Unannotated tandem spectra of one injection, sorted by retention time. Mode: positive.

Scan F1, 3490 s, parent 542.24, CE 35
strong (>30%): 356.35
medium (5-30%): 355.71 357.45 526.36 372.34 533.48 527.42 370.37
weak (<5%): 354.20 371.27

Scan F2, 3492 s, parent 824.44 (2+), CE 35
strong (>30%): 674.50 1236.79 1006.63 732.48 765.46 893.62 1402.81 733.13 636.44 1135.71

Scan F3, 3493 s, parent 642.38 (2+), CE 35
strong (>30%): 771.66 542.37 624.38 601.37 502.54 700.71 842.67 632.49 575.93 782.54

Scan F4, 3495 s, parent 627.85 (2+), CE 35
strong (>30%): 565.22 333.22 1008.52 880.50 1107.68 375.30
medium (5-30%): 609.24 862.35 944.73 730.52

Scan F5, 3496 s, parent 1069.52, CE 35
strong (>30%): 1041.62 1025.69 1051.65 669.48
medium (5-30%): 997.61 998.66 1052.71 980.76 1024.66 954.70

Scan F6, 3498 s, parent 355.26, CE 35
strong (>30%): 337.20 319.31 267.02 227.13 241.17 213.16 245.14 209.16
medium (5-30%): 199.18 159.11

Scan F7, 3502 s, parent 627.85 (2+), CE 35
strong (>30%): 1107.73 880.60 1008.70 375.29 730.53 944.74 862.54 463.93 618.91 247.18

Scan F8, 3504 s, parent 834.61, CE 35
strong (>30%): 816.49 815.75
medium (5-30%): 742.50 763.28 789.19 817.59 790.55 654.70 664.66 801.53

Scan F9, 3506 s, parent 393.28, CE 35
strong (>30%): 376.34

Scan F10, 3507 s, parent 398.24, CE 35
strong (>30%): 379.13 380.33 382.34
medium (5-30%): 341.23 383.26 342.26 369.40 313.30 315.32 381.42

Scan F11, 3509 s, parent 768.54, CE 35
strong (>30%): 750.46 749.61
medium (5-30%): 759.24 751.30 675.07 733.43 674.02 624.54 683.10 732.29

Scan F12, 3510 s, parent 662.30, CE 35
strong (>30%): 476.32
medium (5-30%): 644.26 477.50 643.36 492.33 634.30 646.42 490.48
weak (<5%): 625.38 645.29

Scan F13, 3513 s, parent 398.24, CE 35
strong (>30%): 379.34 245.13 171.20 227.24 380.35 383.22
medium (5-30%): 341.00 381.19 370.18 353.42

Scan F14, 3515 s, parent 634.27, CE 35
strong (>30%): 448.35
medium (5-30%): 449.44 464.36
weak (<5%): 615.38 462.50 606.33 616.46 605.34 463.47 613.35

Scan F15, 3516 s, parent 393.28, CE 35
strong (>30%): 376.36
medium (5-30%): 375.41 374.38
weak (<5%): 365.21 347.01 332.90 357.36 364.37 372.93 349.38

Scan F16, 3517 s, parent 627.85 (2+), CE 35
strong (>30%): 1107.77 1008.61 880.44 375.40 609.51 862.55 618.85 944.61 730.65 463.98

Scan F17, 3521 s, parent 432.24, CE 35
strong (>30%): 415.18
medium (5-30%): 414.43
weak (<5%): 413.29 397.03 343.13 295.13 344.12

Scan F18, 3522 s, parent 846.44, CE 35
strong (>30%): 827.61 828.67
medium (5-30%): 756.01 739.09 802.48 605.55 758.71 358.17 387.32 711.41

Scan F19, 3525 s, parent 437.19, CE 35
strong (>30%): 303.24 419.30 418.31
medium (5-30%): 409.23 401.47 390.36 407.27 376.88 421.07 381.22

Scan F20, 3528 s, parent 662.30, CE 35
strong (>30%): 476.40
medium (5-30%): 477.40 492.49
weak (<5%): 618.39 490.37 462.37 634.46 491.48 646.46 633.58

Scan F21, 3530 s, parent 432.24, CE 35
strong (>30%): 415.20 414.52
medium (5-30%): 413.26 404.22 391.11 405.29 344.02
weak (<5%): 403.24 396.93 376.47

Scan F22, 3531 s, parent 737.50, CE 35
strong (>30%): 679.52 719.46 505.65 737.63 447.59 487.46 680.58 603.72 331.37
medium (5-30%): 445.16

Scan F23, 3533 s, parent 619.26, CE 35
strong (>30%): 433.27
medium (5-30%): 434.31 591.41 601.34
weak (<5%): 449.33 600.45 590.26 327.69 447.64 604.42

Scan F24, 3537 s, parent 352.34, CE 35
strong (>30%): 281.33 311.18 329.08
medium (5-30%): 280.53 282.35 328.23 338.31 334.22
weak (<5%): 127.00 266.19

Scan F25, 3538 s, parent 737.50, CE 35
strong (>30%): 719.43 545.43 505.05 691.42 679.78 447.47 471.65 710.23 661.65 636.65

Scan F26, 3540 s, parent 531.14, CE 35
strong (>30%): 513.20
medium (5-30%): 512.29
weak (<5%): 485.25 354.38 470.32 487.49 475.29 493.41 509.97 515.06

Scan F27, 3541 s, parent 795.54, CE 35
strong (>30%): 661.44 737.63 719.86 563.62 603.55 738.78 331.16 720.65 389.33 505.55

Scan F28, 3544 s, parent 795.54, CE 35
strong (>30%): 737.75 603.57 387.23 737.02 661.55 389.78 445.26 719.62 545.58 447.27

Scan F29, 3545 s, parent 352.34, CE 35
strong (>30%): 311.29 329.31 328.65
medium (5-30%): 310.66 282.25 334.25
weak (<5%): 281.12 316.44 283.16 324.56

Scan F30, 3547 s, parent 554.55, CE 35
strong (>30%): 311.37 298.17
medium (5-30%): 270.38 460.88 294.48 536.71 535.16 255.67 495.50 299.10

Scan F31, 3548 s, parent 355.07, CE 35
strong (>30%): 267.00
medium (5-30%): 337.29 284.78 313.30
weak (<5%): 336.42 175.45 339.03 295.47 271.20 239.01

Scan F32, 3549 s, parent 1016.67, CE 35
strong (>30%): 1000.87 999.26 925.77

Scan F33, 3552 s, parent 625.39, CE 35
strong (>30%): 375.40 513.34 553.38 391.33 287.19 514.34
medium (5-30%): 271.34 419.27 315.28 331.29

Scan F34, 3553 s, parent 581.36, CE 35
strong (>30%): 469.28 331.30 271.27 259.10 509.36 243.11
medium (5-30%): 286.95 375.50 347.22 315.22

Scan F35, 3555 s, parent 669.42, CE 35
strong (>30%): 597.53 419.28 463.37 557.46 287.22 271.20 243.05 435.22
medium (5-30%): 331.05 375.19

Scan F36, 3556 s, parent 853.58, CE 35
strong (>30%): 661.72 778.00 719.61 853.77 795.04
medium (5-30%): 795.94 677.73 447.48 736.24 603.74

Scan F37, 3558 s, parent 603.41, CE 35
strong (>30%): 584.66 586.54 561.50 501.46 432.28 217.20 320.93 249.15
medium (5-30%): 246.48 299.24

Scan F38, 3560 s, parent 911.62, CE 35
strong (>30%): 777.69 621.83 835.74 720.38 795.89 911.75 677.70 853.57 719.59 661.72

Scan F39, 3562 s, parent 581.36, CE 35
strong (>30%): 469.47 257.23 331.20 199.07 259.26
medium (5-30%): 509.51 483.79 553.53 347.21 171.15

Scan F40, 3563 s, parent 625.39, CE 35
strong (>30%): 553.93 375.38 419.52 391.24 579.67 243.15 513.35 287.11 272.07 376.69

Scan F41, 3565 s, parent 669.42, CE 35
strong (>30%): 330.79 597.50 558.31 653.05 598.29 347.38 391.42 557.32 435.20 421.25

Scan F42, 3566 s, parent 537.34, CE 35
strong (>30%): 425.23 199.34 522.16 518.47
medium (5-30%): 500.06 448.32 483.93 492.45 405.60 195.09

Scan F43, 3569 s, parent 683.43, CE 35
strong (>30%): 597.49 557.41
medium (5-30%): 419.44 598.56 331.31 435.22 611.57 463.34 287.08 391.38

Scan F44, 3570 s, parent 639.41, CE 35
strong (>30%): 553.39 513.35
medium (5-30%): 375.38 271.24 554.53 287.17 419.27 315.26 331.15 199.18

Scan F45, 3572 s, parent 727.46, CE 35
strong (>30%): 641.52
medium (5-30%): 601.54 463.20 479.41 709.06 435.44 655.57 602.53 375.31 271.27

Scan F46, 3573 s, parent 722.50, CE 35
strong (>30%): 705.31 675.83 553.37 676.81 633.81
medium (5-30%): 265.29 617.66 554.65 467.22 253.20

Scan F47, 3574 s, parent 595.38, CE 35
strong (>30%): 509.31 469.38
medium (5-30%): 331.26 510.47 243.15 375.29 271.37 315.40 470.49 199.14

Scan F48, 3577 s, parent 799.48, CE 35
strong (>30%): 713.48 753.64 714.65
medium (5-30%): 535.40 673.52 551.40 754.54 403.40 507.50 315.28

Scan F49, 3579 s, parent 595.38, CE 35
strong (>30%): 509.50 469.40 331.14
medium (5-30%): 347.24 375.44 271.29 242.99 551.51 259.14 287.15

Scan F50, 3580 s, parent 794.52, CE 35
strong (>30%): 747.65 748.77
medium (5-30%): 661.61 678.45 749.44 689.73 644.49 735.34 289.30 777.84

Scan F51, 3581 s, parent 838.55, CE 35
strong (>30%): 777.57 646.72 335.14 247.43 791.82 621.81 809.64 718.01
medium (5-30%): 305.32

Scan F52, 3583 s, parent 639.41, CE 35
strong (>30%): 553.50 287.08 513.41 199.20
medium (5-30%): 554.74 375.18 621.29 303.49 567.50 391.33

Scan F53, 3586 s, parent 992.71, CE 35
strong (>30%): 521.68 975.47 453.71 435.01 883.29 467.55 420.23 507.55
medium (5-30%): 741.78 907.21

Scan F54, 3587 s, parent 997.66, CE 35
strong (>30%): 951.85
medium (5-30%): 950.73 952.90 893.79
weak (<5%): 835.77 517.50 621.51 892.61 891.45 881.87

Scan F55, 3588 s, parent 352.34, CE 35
strong (>30%): 311.33 328.56
medium (5-30%): 329.21 310.73
weak (<5%): 126.92 327.22 308.36 250.88 245.19 255.97

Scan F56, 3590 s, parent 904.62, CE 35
strong (>30%): 817.83 861.70 783.92 885.56 868.63 818.58 670.63 551.82 887.77
medium (5-30%): 375.58

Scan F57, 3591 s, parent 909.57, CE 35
strong (>30%): 863.80
medium (5-30%): 864.81 443.38 517.29 780.96 748.42
weak (<5%): 492.03 778.58 416.33 759.66

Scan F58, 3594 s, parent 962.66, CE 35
strong (>30%): 909.45 595.54 918.06 862.53 556.69 749.62

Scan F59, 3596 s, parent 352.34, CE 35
strong (>30%): 311.34 329.16
medium (5-30%): 328.29 310.73
weak (<5%): 127.21 282.25 126.60

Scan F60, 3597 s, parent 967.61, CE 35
strong (>30%): 921.75
medium (5-30%): 922.90 863.84 876.08
weak (<5%): 851.70 924.25 631.68 904.59 876.84 910.87

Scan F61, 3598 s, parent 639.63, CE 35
strong (>30%): 553.49 621.75
medium (5-30%): 513.43 554.43 375.47 622.52 329.30 311.27 630.74 359.52

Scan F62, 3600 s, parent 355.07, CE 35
strong (>30%): 267.10
medium (5-30%): 285.11 338.99 313.42
weak (<5%): 331.25 312.81 284.50 330.44 337.40 268.99

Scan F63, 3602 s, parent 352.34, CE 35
strong (>30%): 311.22 328.96
medium (5-30%): 127.08
weak (<5%): 327.77 282.16

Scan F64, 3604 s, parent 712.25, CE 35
strong (>30%): 542.35 526.38
medium (5-30%): 543.43 527.44
weak (<5%): 446.39 356.33 370.19 540.35 632.49 372.52

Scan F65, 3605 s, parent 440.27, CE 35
strong (>30%): 422.88
medium (5-30%): 198.92 310.85 421.60 422.26 310.16
weak (<5%): 309.25 412.26 181.26 209.08

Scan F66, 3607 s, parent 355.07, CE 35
strong (>30%): 266.97
medium (5-30%): 284.85 313.31 337.34 339.11
weak (<5%): 330.88 311.10 269.08 312.60 336.22

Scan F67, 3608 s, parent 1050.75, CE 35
strong (>30%): 921.57 922.57
medium (5-30%): 948.90 1032.89 639.56 1003.79 1018.02 1006.51 781.71 949.89

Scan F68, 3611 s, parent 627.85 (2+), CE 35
strong (>30%): 1107.73 1008.53 880.65 375.32 618.97 862.44 944.66 730.54 247.26 488.48

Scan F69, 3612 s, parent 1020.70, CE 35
strong (>30%): 1002.70 840.85 490.95 877.44 597.57 920.66 952.30 985.21 1003.77 958.72

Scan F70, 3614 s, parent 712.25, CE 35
strong (>30%): 542.40 526.36
medium (5-30%): 543.33 541.63 527.42 446.35
weak (<5%): 356.37 540.39 694.50 370.57

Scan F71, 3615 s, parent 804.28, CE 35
strong (>30%): 634.49 604.41 618.37 635.52 633.83
medium (5-30%): 605.38 619.45 538.46 632.45
weak (<5%): 724.56

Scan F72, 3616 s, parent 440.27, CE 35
strong (>30%): 422.74
medium (5-30%): 310.53 198.95 351.31 421.36 371.09
weak (<5%): 422.02 341.20 372.08 309.45

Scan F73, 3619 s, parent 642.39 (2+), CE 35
strong (>30%): 771.60 601.44 502.37 700.65 542.43 842.74 782.55 533.43 955.71 683.54

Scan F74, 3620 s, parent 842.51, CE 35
strong (>30%): 387.35 825.63
medium (5-30%): 456.22 824.55 555.34 438.22 357.23 569.36 700.54 807.61

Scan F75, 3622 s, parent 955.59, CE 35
strong (>30%): 387.45 937.68 938.71
medium (5-30%): 569.32 668.37 498.26 920.66 771.43 551.42 470.25

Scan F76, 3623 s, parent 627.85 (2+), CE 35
strong (>30%): 1107.67 1008.54 880.46 375.30 944.60 618.97 730.55 862.51 601.47
medium (5-30%): 488.37

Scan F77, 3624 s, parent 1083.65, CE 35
strong (>30%): 1066.79 1065.81
medium (5-30%): 387.34 1037.77
weak (<5%): 1048.24 796.50 1065.19 565.36 891.53 1024.99

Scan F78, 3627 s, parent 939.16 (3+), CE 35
strong (>30%): 1236.98 1168.74 669.42 1451.92 893.60 1069.68 1074.47 1352.79 1236.18 584.91

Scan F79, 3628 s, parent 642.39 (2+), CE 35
strong (>30%): 502.40 601.46 542.39 700.54 842.62 771.61 782.53 533.46 584.45 683.60

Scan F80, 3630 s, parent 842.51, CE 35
strong (>30%): 387.33 824.61 825.63 456.42
medium (5-30%): 438.14 502.43 555.39 510.20 357.28 823.60

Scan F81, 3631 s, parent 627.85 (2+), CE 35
strong (>30%): 1008.71 618.98 609.39 862.39 1107.80 880.59 944.65 617.98 375.44 574.22

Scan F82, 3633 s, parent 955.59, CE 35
strong (>30%): 912.63 911.87 933.63 669.36 934.58 940.30
medium (5-30%): 919.74 670.46 927.80 897.43

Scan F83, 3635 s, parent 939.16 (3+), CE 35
strong (>30%): 1236.65 1168.72 1451.90 669.48 1074.49 1281.88 585.08 1237.95 1352.80 893.51

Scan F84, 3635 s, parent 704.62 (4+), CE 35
strong (>30%): 824.70 768.10 732.59 874.32 677.14 576.04 890.79 832.49 526.30 641.64

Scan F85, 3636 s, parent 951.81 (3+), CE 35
strong (>30%): 909.52 930.88 903.55 937.56 930.09 915.78
medium (5-30%): 931.66 669.50 1093.55 921.87

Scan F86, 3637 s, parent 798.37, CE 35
strong (>30%): 669.50
medium (5-30%): 770.55 781.48 780.54
weak (<5%): 753.52 343.29 726.52 597.46 651.51 571.49

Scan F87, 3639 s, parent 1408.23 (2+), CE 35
strong (>30%): 1451.89 669.44 1281.78 1168.69 1352.85 1344.66 1335.55 1391.20 1810.03 1453.01

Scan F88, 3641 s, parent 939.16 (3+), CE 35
strong (>30%): 1236.80 1168.73 1237.93 1074.44 669.59 1452.09 585.10 1281.84 1171.08 1352.83

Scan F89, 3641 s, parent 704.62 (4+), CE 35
strong (>30%): 768.28 824.70 732.52 874.18 641.55 584.96 890.63 676.88 526.59 960.24

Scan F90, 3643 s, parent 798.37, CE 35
strong (>30%): 669.47
medium (5-30%): 770.54 781.47 780.48
weak (<5%): 343.22 753.57 597.47 726.51 651.39 571.52

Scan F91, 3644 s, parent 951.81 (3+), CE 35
strong (>30%): 909.52 930.65 903.48 937.54 931.62
medium (5-30%): 915.53 929.92 669.42 940.22 921.82

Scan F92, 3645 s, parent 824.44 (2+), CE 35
strong (>30%): 732.70 1236.76 765.45 1006.61 674.27 893.60 1135.69 1402.76 636.56 1501.83

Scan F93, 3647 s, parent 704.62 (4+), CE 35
strong (>30%): 824.51 768.05 874.39 732.51 526.56 641.59 676.95 960.15 733.25 575.96

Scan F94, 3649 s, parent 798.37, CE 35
strong (>30%): 669.42
medium (5-30%): 770.54 780.71 781.57
weak (<5%): 753.43 343.25 597.55 651.43 726.60 779.94

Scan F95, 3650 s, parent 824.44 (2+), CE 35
strong (>30%): 732.71 1236.71 1006.65 765.46 674.26 893.50 1135.70 1402.87 636.40
medium (5-30%): 1501.88

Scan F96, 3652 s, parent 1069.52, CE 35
strong (>30%): 1041.62 1051.65 1025.70
medium (5-30%): 669.63 997.67 1025.06 998.62 1052.67 980.62 798.53

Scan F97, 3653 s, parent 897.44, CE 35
strong (>30%): 798.48 869.57 669.40
weak (<5%): 880.51 879.53 770.49 780.48 343.27 768.56 651.47

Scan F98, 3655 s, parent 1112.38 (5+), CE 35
strong (>30%): 1224.76 1171.71 1053.26 1225.44 1281.90 1196.50 1201.66 1437.61 959.32 1343.65

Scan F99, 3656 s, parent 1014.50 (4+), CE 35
strong (>30%): 1352.89 1195.95 1388.06 1233.75 1445.14 1271.77 1238.75 1195.14 1388.86 1239.63

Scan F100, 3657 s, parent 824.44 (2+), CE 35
strong (>30%): 732.67 1236.78 1006.71 765.48 674.28 893.57 1135.72 1402.76 636.51 1501.80

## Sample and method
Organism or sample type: Homo sapiens
Acquired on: Thermo LTQ XL
This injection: treatment: exercise on treadmill; material: sweat; fraction: gel slice J; method: gel loaded with 2ug_Protein; chromatography: Reversed phase; Easy-Spray PepMap 50µm x 150µm, 100Å, 2µm
Dataset: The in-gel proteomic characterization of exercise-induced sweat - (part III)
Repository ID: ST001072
